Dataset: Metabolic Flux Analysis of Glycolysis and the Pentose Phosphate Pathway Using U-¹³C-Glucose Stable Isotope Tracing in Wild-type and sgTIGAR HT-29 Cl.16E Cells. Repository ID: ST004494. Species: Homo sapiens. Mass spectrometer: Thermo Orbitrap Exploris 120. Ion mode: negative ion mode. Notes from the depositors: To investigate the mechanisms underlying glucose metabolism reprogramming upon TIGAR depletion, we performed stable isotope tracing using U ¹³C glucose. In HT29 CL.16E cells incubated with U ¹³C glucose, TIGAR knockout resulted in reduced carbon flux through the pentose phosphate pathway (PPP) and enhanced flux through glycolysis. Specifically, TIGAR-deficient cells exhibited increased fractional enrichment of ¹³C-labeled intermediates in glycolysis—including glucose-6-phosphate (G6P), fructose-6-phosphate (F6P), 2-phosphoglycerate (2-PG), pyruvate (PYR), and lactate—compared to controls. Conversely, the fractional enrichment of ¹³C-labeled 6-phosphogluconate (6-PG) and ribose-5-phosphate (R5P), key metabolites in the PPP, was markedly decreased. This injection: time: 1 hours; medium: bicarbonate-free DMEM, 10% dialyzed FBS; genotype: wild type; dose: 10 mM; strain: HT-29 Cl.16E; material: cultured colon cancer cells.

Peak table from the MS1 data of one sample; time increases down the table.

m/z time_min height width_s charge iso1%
125.0244 6.82 1.8e5 3 - -
494.9588 6.83 1.2e6 7 - -
494.9464 6.83 1.1e6 7 1 22
398.0273 6.83 5.3e5 6 - -
246.9695 6.83 4.4e5 7 - -
131.0350 6.83 2.3e5 4 - -
576.9496 6.83 1.9e5 8 - -
521.9576 6.83 3.4e5 8 1 16
249.4779 6.84 3.0e5 6 2 28
475.9870 6.84 2.5e5 7 - -
128.0354 6.84 2.4e5 123 - -
89.0244 6.85 3.2e5 14 - -
168.9894 6.85 8.2e5 5 - -
479.9998 6.85 2.1e5 6 1 14
116.9286 6.85 7.6e5 4 - -
516.9408 6.85 5.9e5 7 1 15
115.0037 6.85 5.7e5 3 - -
135.0210 6.85 1.9e5 4 - -
194.9058 6.86 1.8e6 5 - -
146.9660 6.86 6.7e5 2 - -
272.8832 6.86 2.8e5 10 - -
116.9286 6.88 7.5e5 25 - -
141.0170 6.90 1.9e6 15 - -
146.9660 6.90 1.3e6 2 - -
168.9894 6.93 7.7e5 3 - -
282.9578 6.94 2.0e5 11 - -
410.9874 6.95 2.0e5 9 - -
387.0262 6.96 2.0e5 10 1 14
168.9894 6.99 8.2e5 2 - -
388.9447 7.00 2.5e5 37 - -
501.1168 7.03 2.2e5 14 - -
191.0197 7.04 3.7e5 3 - -
115.0037 7.04 2.9e5 10 1 8
174.1077 7.04 4.1e5 3 - -
615.2073 7.04 2.1e5 8 - -
156.0779 7.05 3.6e5 7 1 8
258.0820 7.05 1.9e6 6 - -
178.0598 7.05 2.1e5 8 - -
369.1980 7.06 1.5e6 5 1 12
89.0244 7.06 2.8e5 2 - -
